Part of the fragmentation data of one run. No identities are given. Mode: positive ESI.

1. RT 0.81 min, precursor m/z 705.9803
(705.9821,100)
(687.9930,13)
(685.9804,18)
(674.0883,10)
(655.8424,13)
(653.9141,9)
(644.0159,35)
(640.1486,12)
(622.0221,10)
(608.7377,9)
(603.0218,11)
(602.0250,61)
(582.0184,12)
(539.9995,10)
(475.9879,10)
(455.0094,10)
(423.0959,12)
(344.4140,10)
(339.0482,14)
(320.9556,17)
(84.9602,23)
(84.9107,11)

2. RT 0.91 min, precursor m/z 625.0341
(623.0306,37)
(622.0283,100)
(558.0151,6)
(541.0076,4)
(540.0045,15)
(477.9877,8)
(475.9915,4)
(455.9858,5)
(415.9708,3)
(413.9739,3)
(393.9703,4)
(351.9608,3)
(331.9528,3)

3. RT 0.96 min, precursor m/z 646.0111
(644.1389,8)
(644.0106,100)
(589.0335,8)
(585.1749,9)
(515.3253,9)
(497.8429,10)
(492.2560,13)
(476.9471,8)
(466.7681,8)
(464.7986,8)
(446.8152,8)
(417.9386,8)
(409.8009,8)
(397.3995,9)
(382.8631,9)
(372.8804,9)
(261.0045,10)
(242.9492,10)
(234.0273,10)
(222.0048,9)
(145.0569,11)
(129.0548,8)

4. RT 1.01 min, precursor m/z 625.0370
(623.0314,34)
(622.0286,100)
(558.0151,6)
(541.0071,4)
(540.0051,15)
(477.9878,6)
(475.9928,5)
(455.9869,3)
(415.9709,3)
(413.9761,4)
(393.9702,5)
(331.9521,3)

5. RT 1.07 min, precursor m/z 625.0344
(623.0315,35)
(622.0286,100)
(558.0151,5)
(541.0089,3)
(540.0054,14)
(477.9873,6)
(475.9937,3)
(455.9857,3)
(413.9770,3)
(393.9688,4)
(331.9532,2)
(289.9417,2)

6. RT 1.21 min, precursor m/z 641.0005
(637.9639,11)
(623.9893,10)
(622.0250,10)
(603.0142,13)
(602.0204,100)
(590.8878,11)
(590.1390,9)
(584.0019,10)
(583.0990,15)
(579.7720,12)
(540.0217,11)
(539.9847,11)
(517.9943,9)
(463.8432,9)
(437.9543,11)
(429.7921,10)
(391.7482,9)
(361.9283,9)
(316.9398,11)
(263.9453,12)
(245.9363,10)
(181.0489,10)

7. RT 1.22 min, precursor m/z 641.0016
(623.0410,20)
(609.2086,21)
(603.0181,24)
(602.0179,100)
(579.9683,21)
(562.0482,27)
(562.0110,61)
(541.9926,21)
(518.0071,25)
(501.9804,26)
(476.4608,27)
(461.9760,27)
(456.5204,28)
(404.2816,32)
(389.7714,19)
(368.3029,31)
(358.0694,25)
(355.9770,22)
(347.4091,21)
(329.8749,24)
(328.0071,24)
(204.9822,19)

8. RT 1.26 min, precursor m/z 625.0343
(623.0307,33)
(622.0283,100)
(558.0158,5)
(541.0058,4)
(540.0051,16)
(477.9883,7)
(475.9925,4)
(455.9861,3)
(415.9721,3)
(413.9756,3)
(393.9707,5)
(331.9529,4)

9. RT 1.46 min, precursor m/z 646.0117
(644.0095,100)
(622.0334,7)
(602.0157,7)
(585.3433,5)
(564.6679,7)
(558.2563,6)
(527.6881,7)
(523.5449,5)
(499.9523,6)
(499.4724,6)
(479.2990,5)
(466.8326,5)
(459.9977,6)
(452.4686,9)
(441.8111,7)
(436.3084,11)
(426.8749,6)
(398.0022,7)
(344.0822,6)
(261.0270,6)
(190.0421,7)
(164.9093,6)

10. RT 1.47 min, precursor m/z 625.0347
(623.0307,34)
(622.0284,100)
(558.0132,5)
(541.0076,4)
(540.0051,17)
(477.9894,7)
(475.9928,5)
(455.9858,3)
(415.9706,2)
(413.9748,3)
(393.9683,4)
(331.9539,2)

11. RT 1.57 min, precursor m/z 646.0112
(644.0095,100)
(643.1454,8)
(630.9167,9)
(603.0236,12)
(549.9076,9)
(540.0358,8)
(531.7560,8)
(531.6782,12)
(525.1337,10)
(507.2649,8)
(498.7351,9)
(486.0211,9)
(485.7407,11)
(470.3401,7)
(448.8727,7)
(436.0095,8)
(413.7992,10)
(361.7772,9)
(338.9129,8)
(282.9683,11)
(269.9318,7)
(151.0366,8)

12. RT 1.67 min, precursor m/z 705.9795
(705.9829,100)
(690.0113,19)
(688.0034,12)
(680.3693,12)
(668.9929,12)
(644.2452,13)
(644.0071,69)
(639.9599,13)
(622.0238,23)
(603.0292,20)
(602.0236,45)
(600.3786,12)
(581.9991,14)
(540.0133,14)
(517.9941,21)
(479.0016,12)
(474.8305,12)
(465.9952,17)
(381.8947,14)
(381.4014,11)
(379.8538,16)
(84.9602,12)

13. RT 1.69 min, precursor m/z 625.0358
(623.0305,35)
(622.0281,100)
(558.0143,5)
(541.0093,3)
(540.0049,17)
(477.9886,6)
(475.9922,3)
(455.9868,4)
(415.9719,4)
(413.9767,3)
(393.9697,4)
(331.9529,2)
(289.9427,2)
(125.9923,2)

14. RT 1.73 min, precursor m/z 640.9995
(637.9871,17)
(622.0237,33)
(605.0493,22)
(602.1813,16)
(602.0248,100)
(577.9397,17)
(562.0344,24)
(543.2789,18)
(535.7835,15)
(520.7596,16)
(506.8079,16)
(478.9814,15)
(457.5148,14)
(452.8235,21)
(420.1890,18)
(404.3894,18)
(359.2402,16)
(343.0243,18)
(245.9799,17)
(230.8687,17)
(191.0271,20)
(103.0070,24)

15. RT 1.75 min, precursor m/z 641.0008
(602.1433,20)
(602.0209,100)
(582.0222,23)
(562.0123,21)
(545.2225,16)
(521.9901,30)
(478.9769,17)
(477.6550,16)
(468.9268,16)
(464.8886,22)
(450.0231,17)
(429.8745,22)
(426.8337,17)
(393.9693,22)
(386.3718,15)
(373.9599,15)
(330.9916,16)
(313.9984,20)
(310.0160,21)
(307.9894,16)
(204.9765,17)
(150.9878,28)

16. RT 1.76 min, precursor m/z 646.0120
(644.0109,100)
(585.4393,9)
(556.7305,10)
(555.4084,8)
(546.7416,8)
(543.0892,8)
(538.2721,8)
(514.3598,10)
(503.4435,11)
(497.9227,9)
(495.7690,9)
(490.8405,8)
(487.8455,7)
(486.7181,8)
(466.0081,8)
(464.7943,8)
(449.8460,8)
(427.8077,7)
(312.9634,10)
(288.0779,8)
(201.0025,9)
(160.9958,12)

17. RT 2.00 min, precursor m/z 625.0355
(623.0307,32)
(622.0286,100)
(558.0153,7)
(541.0068,5)
(540.0050,16)
(478.9913,2)
(477.9879,8)
(475.9936,4)
(455.9849,4)
(415.9709,2)
(413.9754,2)
(393.9698,5)
(351.9572,3)
(331.9519,3)
(289.9425,2)

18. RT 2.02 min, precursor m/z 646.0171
(644.0091,100)
(622.0372,10)
(603.8181,7)
(584.4297,7)
(556.2946,7)
(553.7700,7)
(523.7996,8)
(512.9091,9)
(511.8065,9)
(505.4352,8)
(462.1963,7)
(460.0190,7)
(435.3330,8)
(412.0620,10)
(408.9683,10)
(405.8983,7)
(393.9866,8)
(335.2008,10)
(313.2098,8)
(296.8292,7)
(294.8971,9)
(173.9951,7)

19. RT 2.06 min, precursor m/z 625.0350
(623.0313,31)
(622.0283,100)
(558.0146,6)
(541.0084,3)
(540.0043,13)
(477.9871,6)
(475.9941,3)
(455.9875,3)
(413.9758,2)
(393.9696,4)
(331.9536,3)

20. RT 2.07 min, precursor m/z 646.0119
(646.0128,12)
(644.0063,100)
(622.0637,5)
(591.0811,6)
(589.8539,5)
(565.9960,6)
(562.0204,6)
(554.7667,8)
(545.9237,6)
(527.5281,6)
(525.8353,5)
(489.8680,7)
(452.4726,6)
(434.0230,5)
(410.3000,5)
(402.8956,5)
(396.0491,8)
(347.2127,6)
(338.9859,6)
(326.9493,5)
(302.0895,5)
(268.9168,5)

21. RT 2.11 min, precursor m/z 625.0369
(623.0312,29)
(622.0286,100)
(558.0160,4)
(541.0071,3)
(540.0052,13)
(477.9897,5)
(475.9909,4)
(455.9865,3)
(415.9699,3)
(413.9755,3)
(393.9697,4)
(331.9527,3)
(289.9427,3)

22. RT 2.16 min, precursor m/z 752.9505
(749.9306,14)
(731.9331,20)
(729.9526,27)
(713.9205,18)
(712.9380,17)
(711.9293,15)
(705.9833,71)
(685.9913,12)
(673.0983,12)
(646.0016,12)
(621.6816,15)
(602.0105,32)
(564.8091,12)
(540.0042,20)
(535.9403,13)
(517.5975,14)
(393.9547,12)
(352.9486,13)
(305.2386,12)
(130.0874,14)
(130.0527,12)
(129.0531,100)

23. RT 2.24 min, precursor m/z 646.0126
(644.0107,100)
(637.9874,7)
(628.0782,7)
(622.0240,12)
(576.7122,7)
(542.7324,6)
(534.8503,9)
(522.9261,7)
(501.9858,6)
(469.0344,8)
(458.8214,10)
(452.4769,10)
(447.2985,8)
(436.4079,8)
(421.8005,9)
(408.7350,7)
(407.4819,8)
(395.8888,7)
(387.9326,7)
(383.8124,7)
(374.9563,6)
(363.2041,6)

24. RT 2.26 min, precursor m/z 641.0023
(638.9619,17)
(637.9822,19)
(619.9382,17)
(604.0180,16)
(603.0349,37)
(602.0209,100)
(581.9919,16)
(566.3128,16)
(520.0068,18)
(517.9951,46)
(505.3633,15)
(499.9876,18)
(462.8032,22)
(453.9920,18)
(427.9474,16)
(371.2155,18)
(363.8863,26)
(353.9878,17)
(336.9245,15)
(334.9313,17)
(271.9377,17)
(187.0635,17)

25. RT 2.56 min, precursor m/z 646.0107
(646.0078,18)
(644.0110,100)
(622.0239,15)
(603.0258,10)
(593.5077,10)
(559.7275,11)
(536.7465,14)
(516.8654,13)
(513.1431,10)
(498.0647,10)
(441.0261,11)
(438.8285,10)
(412.1103,14)
(410.4612,10)
(404.9415,11)
(397.7087,15)
(394.8907,15)
(387.0287,9)
(352.9560,14)
(346.9646,11)
(335.1789,9)
(261.9529,11)

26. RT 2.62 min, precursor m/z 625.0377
(623.0311,26)
(622.0286,100)
(558.0159,5)
(541.0060,5)
(540.0052,11)
(477.9888,5)
(475.9919,4)
(455.9874,3)
(413.9773,3)
(393.9692,3)

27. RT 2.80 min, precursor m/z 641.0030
(637.9720,14)
(622.0234,15)
(619.9911,13)
(604.0317,16)
(603.0314,18)
(602.0217,100)
(582.0135,27)
(561.9995,16)
(544.9954,13)
(542.0165,19)
(541.0297,13)
(518.0002,21)
(514.1076,12)
(500.2014,12)
(477.3468,11)
(469.0508,12)
(449.0454,13)
(396.9638,12)
(365.9337,12)
(259.0106,13)
(220.9989,16)
(183.1120,12)

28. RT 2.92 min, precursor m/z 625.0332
(623.0302,35)
(622.0281,100)
(558.0142,6)
(541.0067,3)
(540.0045,13)
(477.9872,7)
(475.9924,4)
(455.9875,3)
(415.9704,2)
(413.9771,3)
(393.9692,5)
(331.9530,3)

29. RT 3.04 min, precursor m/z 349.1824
(349.1825,100)
(323.2250,9)
(296.8293,9)
(282.9148,9)
(265.9258,11)
(265.1527,10)
(261.0014,12)
(249.9357,9)
(226.8986,9)
(197.1037,11)
(190.9531,9)
(173.1046,9)
(172.0078,9)
(158.9290,9)
(157.0771,15)
(143.0929,10)
(126.0707,9)
(120.9777,9)
(114.0748,11)
(100.0265,10)
(98.0578,8)
(84.9602,9)

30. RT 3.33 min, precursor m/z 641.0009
(622.0294,46)
(602.0184,100)
(584.0163,19)
(539.9969,27)
(522.0112,26)
(518.0024,48)
(516.8382,22)
(510.1166,19)
(491.0172,18)
(482.2851,17)
(466.9613,24)
(459.9762,17)
(456.8688,17)
(454.0176,25)
(438.3871,18)
(435.9828,18)
(426.7844,17)
(393.9681,19)
(334.9387,20)
(309.9530,16)
(272.8270,17)
(182.9747,18)

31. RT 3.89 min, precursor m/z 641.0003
(641.0043,22)
(638.3622,15)
(622.0327,23)
(603.0269,14)
(602.0210,100)
(599.9551,14)
(583.0416,17)
(582.0206,15)
(556.7964,14)
(553.5969,13)
(540.0132,20)
(517.9967,19)
(447.8875,13)
(435.9832,15)
(433.3069,17)
(427.1831,15)
(425.9020,13)
(393.9669,24)
(386.9740,13)
(381.7275,16)
(205.0279,13)
(127.0458,13)

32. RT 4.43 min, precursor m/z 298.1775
(286.0971,45)
(285.1600,84)
(272.1534,79)
(233.1552,56)
(225.1400,87)
(212.1279,68)
(211.1223,67)
(198.1853,52)
(198.1321,45)
(198.1088,77)
(179.0918,69)
(173.1316,67)
(166.0880,73)
(151.1171,43)
(148.0763,100)
(137.0786,43)
(136.0803,44)
(134.0929,87)
(133.0713,45)
(124.0755,73)
(122.0968,65)
(121.1055,50)

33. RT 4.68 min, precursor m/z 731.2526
(622.0286,23)
(576.8792,10)
(548.1230,9)
(509.1696,11)
(496.1789,24)
(495.1657,33)
(477.1536,18)
(464.1086,10)
(422.9854,10)
(407.0528,10)
(388.0383,12)
(225.0788,9)
(205.0448,11)
(193.0516,9)
(167.0737,11)
(165.0540,100)
(152.0399,10)
(151.0382,26)
(126.0951,9)
(121.0641,30)
(96.0540,12)
(86.9490,10)

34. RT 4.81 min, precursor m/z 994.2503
(929.2647,12)
(892.7755,8)
(876.1255,9)
(861.4053,8)
(736.2120,8)
(651.0194,9)
(645.9565,9)
(645.4917,11)
(645.0163,15)
(644.0140,57)
(623.2941,11)
(622.0231,9)
(611.1976,8)
(606.1504,8)
(531.3754,12)
(375.2412,10)
(374.4560,9)
(374.2388,18)
(373.2328,100)
(284.2003,9)
(220.9662,9)
(219.0583,8)

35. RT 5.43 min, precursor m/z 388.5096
(371.2565,67)
(353.2453,100)
(335.2372,92)
(229.1558,56)
(213.1617,38)
(211.1520,41)
(197.1340,42)
(175.1481,37)
(175.1145,89)
(169.0994,36)
(161.0950,39)
(159.1152,48)
(157.1002,82)
(147.1149,43)
(145.0994,55)
(143.0863,53)
(135.1155,36)
(133.1015,53)
(131.0837,43)
(121.1009,47)
(107.0849,64)
(95.0860,37)

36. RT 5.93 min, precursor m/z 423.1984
(423.1980,100)
(406.1648,6)
(385.0484,6)
(365.1659,6)
(359.2424,6)
(327.0934,6)
(326.0120,6)
(323.2287,6)
(322.9057,6)
(315.0602,6)
(295.1898,6)
(285.0457,7)
(267.9463,6)
(250.9504,6)
(244.9367,8)
(181.0544,6)
(164.9860,6)
(156.9950,6)
(147.0850,7)
(121.9484,6)
(119.0480,6)
(84.9621,6)

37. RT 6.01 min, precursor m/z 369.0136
(355.9499,12)
(331.9502,8)
(309.9644,10)
(307.2461,8)
(300.9260,7)
(279.1252,8)
(269.9414,8)
(269.2673,12)
(269.2200,10)
(268.2622,100)
(265.0704,8)
(263.9516,8)
(247.9352,8)
(229.0778,8)
(198.0872,8)
(193.0604,7)
(175.9516,8)
(173.9740,7)
(170.1613,8)
(147.1179,13)
(109.0976,11)
(84.9601,8)

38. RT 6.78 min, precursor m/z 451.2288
(451.2299,100)
(429.0425,12)
(425.0696,12)
(394.3065,12)
(370.9482,11)
(342.2518,11)
(341.2351,15)
(313.2064,12)
(303.0546,11)
(300.0648,12)
(265.1840,15)
(245.0892,11)
(213.1112,11)
(202.0073,11)
(201.9508,11)
(194.0204,13)
(188.1202,13)
(177.0189,12)
(155.9505,19)
(140.9959,12)
(111.0794,14)
(107.0865,11)

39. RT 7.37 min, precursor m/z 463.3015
(463.3025,100)
(461.2740,11)
(427.3519,11)
(377.1891,16)
(376.1602,13)
(338.1706,12)
(337.1614,14)
(331.8245,12)
(311.0114,17)
(288.9630,12)
(273.9252,11)
(260.9213,11)
(255.2077,11)
(215.0895,11)
(190.9258,11)
(186.0907,13)
(172.0940,18)
(162.0700,13)
(162.0193,11)
(127.0415,15)
(121.0981,11)
(111.0397,12)

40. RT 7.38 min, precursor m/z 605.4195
(605.4208,100)
(590.0576,9)
(568.7340,8)
(561.0837,8)
(530.6752,8)
(513.0537,10)
(494.8183,8)
(492.9979,9)
(399.3206,8)
(365.1243,8)
(345.2341,8)
(299.0155,8)
(290.9774,10)
(247.2104,11)
(233.1586,9)
(222.8947,8)
(187.1073,9)
(183.1095,11)
(163.1170,8)
(142.9575,8)
(125.0304,9)
(121.0609,10)

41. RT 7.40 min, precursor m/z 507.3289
(507.3282,100)
(505.3372,10)
(491.2116,8)
(416.2539,10)
(347.8655,8)
(346.2395,8)
(342.9585,8)
(318.8366,9)
(300.2578,8)
(294.8939,8)
(274.9825,8)
(267.1659,8)
(267.1075,8)
(252.1140,8)
(239.8820,9)
(230.1085,9)
(222.8828,8)
(207.8961,9)
(202.1318,8)
(185.1084,8)
(172.1053,11)
(147.0103,8)

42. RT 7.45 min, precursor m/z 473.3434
(473.3412,100)
(417.2238,8)
(416.8665,9)
(411.1949,10)
(393.2023,12)
(383.1782,7)
(364.0840,7)
(356.0260,7)
(341.1347,8)
(301.1403,8)
(236.0361,8)
(231.8730,8)
(215.0194,8)
(197.0116,8)
(188.9720,7)
(186.0102,7)
(173.1333,12)
(131.0820,7)
(124.0896,7)
(97.1033,11)
(93.0729,10)
(86.0615,12)

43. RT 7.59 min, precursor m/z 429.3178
(429.3183,100)
(363.1931,6)
(343.2291,8)
(343.0358,5)
(328.8865,7)
(320.9452,7)
(311.2947,13)
(288.1153,6)
(280.1429,5)
(275.1143,6)
(269.0312,6)
(263.0677,6)
(227.1054,6)
(225.1054,5)
(209.0415,7)
(173.0866,6)
(169.0145,5)
(159.0118,6)
(143.0906,6)
(121.1035,6)
(107.0844,7)
(80.9603,7)

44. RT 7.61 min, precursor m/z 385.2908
(385.2929,100)
(383.2501,8)
(343.9015,8)
(343.1940,8)
(342.6933,11)
(334.9352,7)
(324.3225,15)
(303.1826,8)
(282.9851,7)
(254.9312,8)
(251.9276,9)
(248.0173,7)
(229.9214,7)
(229.1713,7)
(213.1373,7)
(213.0996,9)
(206.9740,8)
(195.1158,7)
(174.0974,8)
(171.0469,7)
(158.9992,10)
(129.0368,8)

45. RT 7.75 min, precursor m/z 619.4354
(619.4367,26)
(558.0155,37)
(541.0059,10)
(540.0056,100)
(477.9880,55)
(475.9921,25)
(455.9863,22)
(415.9699,16)
(413.9787,20)
(395.9662,6)
(393.9698,26)
(373.9591,6)
(371.9689,6)
(353.9536,6)
(351.9583,8)
(333.9507,10)
(331.9528,22)
(291.9392,6)
(290.9314,6)
(289.9433,11)
(269.9353,6)
(125.9917,9)

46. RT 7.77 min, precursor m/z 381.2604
(381.2606,100)
(340.1992,7)
(336.1628,7)
(321.2375,7)
(317.9570,8)
(305.9048,7)
(259.0845,8)
(217.9976,11)
(215.0779,6)
(203.1422,7)
(201.1691,9)
(198.1212,9)
(192.0208,6)
(185.1301,15)
(170.1175,7)
(156.9603,10)
(146.9959,7)
(129.0462,11)
(128.9895,8)
(118.0220,8)
(115.9641,9)
(95.0475,7)

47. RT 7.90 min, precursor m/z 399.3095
(399.3063,100)
(395.9707,11)
(393.9595,9)
(383.3264,10)
(353.9549,10)
(312.2961,12)
(268.9825,10)
(254.9252,11)
(251.9500,12)
(251.9153,10)
(244.2125,10)
(240.8870,10)
(211.0500,11)
(149.0749,14)
(148.9670,10)
(128.9670,12)
(117.9587,18)
(116.9698,17)
(115.9648,13)
(103.9903,11)
(98.9557,10)
(78.9321,10)

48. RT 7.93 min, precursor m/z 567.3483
(567.3478,100)
(565.3634,8)
(523.3455,10)
(495.2874,12)
(491.3089,8)
(487.0699,8)
(469.3261,13)
(463.8997,9)
(396.8336,8)
(381.8293,12)
(373.1958,10)
(366.2384,8)
(353.9436,11)
(338.1817,9)
(328.9445,13)
(310.9522,9)
(304.9615,13)
(301.1785,9)
(295.1570,12)
(278.8767,9)
(268.1194,8)
(170.9640,8)

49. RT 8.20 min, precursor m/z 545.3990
(545.4017,100)
(542.4874,6)
(529.3658,6)
(505.3192,6)
(389.1635,6)
(373.2300,7)
(370.9865,6)
(358.1223,8)
(338.1558,6)
(329.1642,6)
(308.0102,6)
(292.1077,6)
(262.8548,8)
(259.0616,7)
(255.9672,7)
(208.9983,6)
(189.1278,7)
(186.1132,7)
(184.8920,7)
(161.0212,8)
(135.0031,6)
(93.0442,8)

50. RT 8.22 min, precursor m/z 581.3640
(581.3639,100)
(515.3031,6)
(509.3149,6)
(455.2242,9)
(424.9590,7)
(416.7286,8)
(406.2672,6)
(353.2747,7)
(333.1984,6)
(310.9095,6)
(309.1645,6)
(295.1875,7)
(293.1143,6)
(287.1799,7)
(270.2489,6)
(230.0873,6)
(206.1397,6)
(172.0991,6)
(164.9196,11)
(164.0323,7)
(142.9408,8)
(138.9097,8)

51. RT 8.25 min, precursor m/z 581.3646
(581.3655,100)
(578.3183,6)
(455.2364,7)
(448.7509,7)
(441.1769,7)
(395.8558,5)
(381.2543,6)
(364.8394,5)
(337.2645,8)
(329.0886,8)
(322.9108,6)
(309.1733,7)
(281.1188,5)
(263.1742,6)
(224.8997,5)
(219.0438,6)
(215.1478,5)
(181.1080,9)
(180.0989,14)
(144.0793,9)
(126.0886,7)
(111.0480,8)

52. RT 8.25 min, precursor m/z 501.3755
(501.3738,100)
(440.8429,8)
(374.9067,8)
(357.1449,11)
(354.9241,9)
(292.9681,9)
(278.9961,9)
(242.9867,9)
(237.0881,8)
(231.9761,9)
(203.1818,8)
(194.1060,8)
(193.1270,8)
(186.1160,9)
(181.0277,9)
(175.0985,9)
(164.9205,9)
(162.9063,12)
(133.0928,11)
(128.9489,8)
(107.0660,15)
(89.0642,10)

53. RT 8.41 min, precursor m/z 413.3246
(413.3223,100)
(396.2989,9)
(389.1793,9)
(343.8759,9)
(280.9621,12)
(261.8856,11)
(255.1123,12)
(252.9797,9)
(249.1271,9)
(223.0193,9)
(204.9284,11)
(201.1690,12)
(198.8662,8)
(189.0759,10)
(185.8991,10)
(182.8862,11)
(171.1225,9)
(149.1271,8)
(141.0054,9)
(134.0141,9)
(125.9882,9)
(121.1024,9)

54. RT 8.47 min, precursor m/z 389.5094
(373.3150,10)
(362.1632,7)
(359.2897,13)
(305.8716,8)
(296.3261,8)
(289.1151,8)
(287.7914,7)
(263.0193,8)
(252.0501,17)
(251.0859,9)
(251.0462,100)
(234.0458,9)
(230.9386,8)
(222.1917,7)
(193.0717,10)
(161.0944,7)
(157.0050,10)
(153.0655,9)
(149.0276,9)
(126.0998,13)
(117.9637,8)
(103.0496,11)

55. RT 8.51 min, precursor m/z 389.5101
(387.2358,11)
(303.1725,6)
(252.0474,15)
(251.0466,100)
(233.0357,5)
(220.0985,5)
(215.1828,6)
(215.0230,5)
(214.9641,6)
(199.9949,5)
(187.0366,6)
(185.8937,5)
(184.8846,6)
(175.0117,13)
(161.0289,5)
(157.0046,5)
(154.0817,6)
(153.0728,5)
(152.0598,6)
(149.0210,8)
(108.0412,5)
(95.0494,5)

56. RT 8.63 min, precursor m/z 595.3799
(595.3825,100)
(472.8923,5)
(430.9640,7)
(404.7380,6)
(373.3071,6)
(360.7875,6)
(310.3176,11)
(303.1863,5)
(283.2563,5)
(269.9256,6)
(258.0933,7)
(255.1061,5)
(208.8979,6)
(203.0628,6)
(186.9116,6)
(184.1224,5)
(179.1069,5)
(178.0256,5)
(165.0167,8)
(164.9184,5)
(158.9642,6)
(129.0605,6)

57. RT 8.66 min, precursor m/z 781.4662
(781.4667,100)
(779.5170,8)
(642.0728,8)
(555.5969,7)
(465.7385,7)
(460.7619,10)
(459.6743,11)
(427.7509,7)
(413.2520,9)
(412.7893,7)
(386.8572,8)
(384.9942,6)
(322.7895,7)
(282.1366,7)
(269.8766,8)
(264.8509,8)
(235.9111,8)
(184.8853,8)
(165.0602,9)
(162.9064,11)
(161.0642,7)
(87.0994,8)

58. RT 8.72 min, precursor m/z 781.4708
(781.4690,100)
(778.4083,2)
(767.5743,2)
(741.3627,2)
(695.4202,2)
(565.1360,2)
(523.2677,2)
(497.2904,3)
(495.2935,3)
(413.1445,2)
(404.1940,2)
(401.1310,3)
(401.0027,2)
(355.0776,4)
(327.2229,2)
(299.0772,3)
(256.2027,2)
(203.1024,2)
(190.9092,2)
(178.9552,2)
(107.9648,3)
(102.0650,2)

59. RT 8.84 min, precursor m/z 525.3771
(525.3737,100)
(387.1188,6)
(372.0862,8)
(364.7670,6)
(356.7428,7)
(325.7930,7)
(322.0537,9)
(306.9886,7)
(305.9410,6)
(283.1858,8)
(270.8112,7)
(251.1110,7)
(242.1690,6)
(221.1319,7)
(216.0585,8)
(197.0786,8)
(192.0371,8)
(184.8852,8)
(177.0268,7)
(171.0132,7)
(163.0864,7)
(162.1053,7)

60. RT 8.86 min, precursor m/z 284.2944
(284.2914,100)
(220.8718,13)
(212.8804,15)
(195.0935,13)
(195.0741,12)
(192.8703,15)
(187.1371,14)
(182.8672,16)
(180.0872,12)
(176.0019,12)
(164.0908,15)
(154.1556,13)
(145.0744,14)
(140.9935,14)
(133.0996,12)
(130.1277,13)
(126.9652,14)
(116.1074,15)
(115.9618,19)
(97.0660,16)
(86.9843,13)
(86.0615,15)

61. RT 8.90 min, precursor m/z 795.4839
(795.4863,100)
(793.5420,7)
(669.3430,7)
(611.5717,7)
(593.5880,8)
(560.0289,7)
(513.1955,8)
(505.6678,8)
(447.7278,7)
(412.9868,8)
(383.2248,8)
(371.1703,8)
(341.3036,7)
(324.8571,8)
(307.1942,8)
(299.2594,7)
(285.8284,8)
(233.9879,8)
(201.1379,8)
(185.8881,7)
(184.8917,16)
(167.0841,9)

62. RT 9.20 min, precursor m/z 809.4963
(809.4994,100)
(657.1370,14)
(607.8508,10)
(600.6228,13)
(587.0430,10)
(578.6960,9)
(521.6909,10)
(495.1632,10)
(475.1993,10)
(431.2611,13)
(420.7196,10)
(361.7132,10)
(357.1374,10)
(258.0709,14)
(246.8916,9)
(229.0962,10)
(214.1371,9)
(200.9489,10)
(195.8080,13)
(182.8942,16)
(148.0076,11)
(140.9039,10)

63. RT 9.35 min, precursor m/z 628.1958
(429.0846,17)
(373.0873,9)
(372.1029,11)
(371.0998,22)
(359.0255,31)
(358.0660,9)
(357.0655,23)
(356.0719,48)
(355.0709,100)
(341.0157,36)
(300.0629,16)
(299.0629,43)
(286.0082,22)
(285.0099,47)
(281.0502,21)
(267.9999,19)
(266.9972,16)
(226.0438,12)
(225.0422,21)
(223.0644,73)
(207.0307,13)
(153.0100,9)

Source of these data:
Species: Rattus norvegicus
Instrument: maXis
Material: feces
Method: C18 reverse-phase LC-MS/MS, positive polarity
Study: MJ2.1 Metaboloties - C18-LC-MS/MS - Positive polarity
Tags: MJ2.1 metabolites
